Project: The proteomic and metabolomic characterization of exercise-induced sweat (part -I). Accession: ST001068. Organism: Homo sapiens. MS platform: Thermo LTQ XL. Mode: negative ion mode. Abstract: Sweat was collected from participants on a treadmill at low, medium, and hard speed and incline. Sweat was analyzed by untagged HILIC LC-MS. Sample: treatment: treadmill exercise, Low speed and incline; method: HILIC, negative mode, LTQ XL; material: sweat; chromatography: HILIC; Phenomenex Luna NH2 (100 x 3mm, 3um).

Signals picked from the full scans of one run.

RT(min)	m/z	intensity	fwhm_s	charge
7.40	186.799	2.9e4	2	-
7.44	283.106	1.5e5	2	-
7.44	121.030	2.2e4	4	-
7.49	128.036	4.2e4	2	-
7.52	129.056	3.2e4	16	-
7.53	211.084	8.9e4	3	-
7.53	108.043	2.7e4	6	-
7.55	121.030	2.2e4	2	-
7.61	186.818	2.8e4	2	-
7.61	128.036	5.7e4	2	-
7.61	118.052	3.7e4	9	-
7.64	166.015	2.9e4	2	-
7.66	123.062	2.2e4	2	-
7.68	186.816	2.6e4	2	-
7.68	121.030	2.0e4	4	-
7.70	109.041	2.3e4	2	-
7.71	186.805	2.6e4	1	-
7.80	129.056	4.3e4	13	-
7.81	121.030	2.7e4	3	-
7.82	128.036	3.3e4	4	-
7.83	186.819	2.6e4	2	-
7.90	128.960	6.5e4	7	-
7.90	186.781	2.3e4	2	-
7.93	129.056	2.8e4	4	-
7.94	135.031	4.3e4	35	-
7.95	123.062	2.3e4	2	-
7.96	118.051	3.8e4	12	-
8.04	136.052	2.5e4	2	-
8.09	121.030	2.4e4	3	-
8.09	118.052	3.0e4	2	-
8.10	129.056	2.4e4	4	-
8.11	160.977	7.5e4	7	-
8.13	158.979	4.4e5	9	1
8.14	186.795	3.2e4	2	-
8.15	114.989	6.2e4	5	-
8.16	186.811	3.1e4	2	-
8.17	118.052	2.7e4	2	-
8.19	166.015	2.4e4	2	-
8.20	121.030	2.7e4	10	-
8.21	186.798	2.1e4	2	-
8.21	129.056	2.9e4	9	-
8.23	186.818	2.6e4	2	-
8.25	118.051	2.1e4	3	-
8.27	128.036	1.7e4	3	-
8.29	118.052	2.0e4	2	-
8.35	118.051	3.0e4	2	-
8.39	118.051	2.5e4	3	-
8.40	137.010	2.0e4	2	-
8.41	135.030	3.7e4	21	-
8.43	121.030	2.2e4	2	-
8.47	109.041	2.3e4	3	-
8.48	158.979	3.1e4	3	-
8.51	129.056	2.1e4	3	-
8.52	100.961	2.0e4	1	-
8.52	128.036	2.5e4	3	-
8.59	121.030	2.9e4	7	-
8.61	109.041	2.5e4	4	-
8.64	118.052	2.5e4	3	-
8.67	135.031	3.6e4	17	-
8.69	128.036	2.0e4	4	-
8.70	136.052	2.2e4	1	-
8.70	109.041	2.1e4	3	-
8.76	129.056	3.5e4	16	-
8.77	107.045	2.0e4	2	-
8.80	158.979	3.0e4	7	-
8.83	107.026	1.8e4	3	-
8.87	128.036	2.1e4	3	-
8.92	129.056	3.3e4	18	-
8.92	186.805	2.6e4	3	-
8.99	186.809	2.8e4	2	-
9.02	186.815	2.5e4	2	-
9.08	118.051	2.3e4	1	-
9.10	109.041	2.8e4	6	-
9.10	186.807	2.3e4	2	-
9.16	121.030	3.2e4	11	-
9.19	136.052	2.8e4	4	-
9.22	121.030	3.1e4	4	-
9.25	109.041	3.4e4	18	-
9.27	186.803	2.5e4	2	-
9.27	128.036	2.1e4	4	-
9.29	129.056	2.9e4	4	-
9.31	136.052	2.7e4	6	-
9.32	186.807	2.5e4	3	-
9.33	107.045	2.1e4	5	-
9.38	121.030	2.6e4	5	-
9.40	107.025	2.4e4	3	-
9.44	121.030	2.3e4	4	-
9.46	107.026	2.4e4	2	-
9.46	128.036	2.2e4	3	-
9.48	109.041	1.8e4	1	-
9.49	186.810	2.4e4	2	-
9.51	118.051	2.5e4	2	-
9.51	135.031	3.4e4	45	-
9.54	121.030	2.1e4	3	-
9.54	186.807	2.1e4	1	-
9.55	136.052	2.5e4	4	-
9.65	136.052	2.1e4	1	-
9.65	121.030	2.9e4	7	-
9.67	186.813	2.3e4	3	-
9.71	136.053	2.7e4	3	-
9.74	129.056	2.6e4	3	-
9.75	135.031	3.8e4	8	-
9.75	136.052	2.8e4	6	-
9.75	186.818	2.4e4	3	-
9.77	121.030	2.2e4	4	-
9.78	174.958	2.8e4	2	-
9.78	129.056	2.6e4	3	-
9.80	107.045	2.4e4	2	-
9.81	186.811	2.2e4	3	-
9.85	121.030	2.3e4	3	-
9.88	129.056	2.4e4	10	-
9.89	186.808	2.5e4	2	-
9.90	186.801	2.0e4	2	-
9.91	107.026	3.2e4	4	-
9.91	121.030	2.3e4	4	-
9.99	107.045	2.5e4	4	-
10.01	136.052	3.2e4	10	-
10.05	121.030	2.7e4	17	-
10.05	136.052	2.7e4	2	-
10.07	118.051	2.2e4	3	-
10.07	107.045	2.1e4	2	-
10.12	107.026	2.8e4	4	-
10.14	145.052	2.1e4	2	-
10.14	134.036	1.8e4	2	-
10.15	136.052	3.0e4	5	-
10.17	186.807	2.3e4	2	-
10.18	174.957	2.3e4	3	-
10.20	129.057	2.9e4	3	-
10.21	134.036	2.6e4	7	-
10.21	166.015	2.0e4	4	-
10.23	114.020	2.3e4	3	-
10.24	107.045	2.4e4	10	-
10.24	135.031	3.7e4	14	-
10.24	129.056	2.0e4	1	-
10.27	136.053	2.9e4	7	-
10.29	107.045	2.8e4	2	-
10.31	135.030	3.1e4	2	-
10.31	166.016	2.6e4	3	-
10.33	120.057	1.8e4	1	-
10.33	145.052	1.7e4	2	-
10.34	121.030	2.8e4	5	-
10.36	186.809	3.3e4	5	-
10.42	114.020	2.5e4	2	-
10.42	121.030	2.7e4	14	-
10.44	129.056	1.9e4	2	-
10.47	128.036	2.9e4	7	-
10.48	114.020	2.4e4	3	-
10.50	135.031	3.2e4	14	-
10.51	145.052	2.2e4	3	-
10.52	120.057	2.6e4	5	-
10.53	111.021	1.9e4	2	-
10.60	186.818	2.5e4	2	-
10.61	114.020	3.7e4	6	-
10.61	122.037	3.4e4	2	-
10.62	135.031	2.9e4	4	-
10.63	134.037	3.2e4	22	-
10.63	129.056	2.6e4	4	-
10.66	121.030	2.2e4	3	-
10.69	176.960	3.5e4	5	-
10.70	130.967	5.1e4	7	-
10.71	174.957	2.2e6	14	1
10.71	178.949	4.3e4	13	-
10.71	304.915	1.4e5	8	-
10.71	146.962	8.6e4	12	-
10.71	242.944	3.0e4	4	-
10.71	129.056	2.2e4	4	-
10.72	135.031	2.5e4	6	-
10.73	145.053	2.6e4	17	-
10.77	180.863	2.3e4	2	-
10.77	172.832	2.7e4	2	-
10.78	170.834	2.3e4	2	-
10.78	129.056	1.7e4	4	-
10.79	121.030	2.9e4	5	-
10.79	114.020	2.8e4	8	-
10.81	134.037	3.2e4	4	-
10.81	103.016	2.0e4	3	-
10.81	111.020	1.9e4	2	-
10.82	135.031	3.0e4	13	-
10.88	170.834	2.5e4	5	-
10.88	122.037	2.2e4	2	-
10.88	130.967	3.1e4	2	-
10.89	145.053	2.5e4	7	-
10.89	120.057	2.2e4	3	-
10.91	121.030	2.2e4	7	-
10.93	176.961	2.0e4	3	-
10.94	186.802	2.4e4	3	-
10.94	186.820	2.9e4	2	-
10.94	122.037	2.3e4	3	-
10.95	111.021	2.3e4	5	-
10.95	114.020	2.3e4	7	-
10.95	120.057	2.5e4	10	-
11.02	186.815	1.9e4	2	-
11.06	129.057	2.5e4	3	-
11.06	175.960	2.1e4	5	-
11.08	122.037	2.3e4	5	-
11.08	121.030	3.0e4	38	-
11.08	113.036	1.8e4	1	-
11.10	111.020	2.9e4	5	-
11.11	107.045	4.6e4	6	-
11.12	146.962	3.3e4	2	-
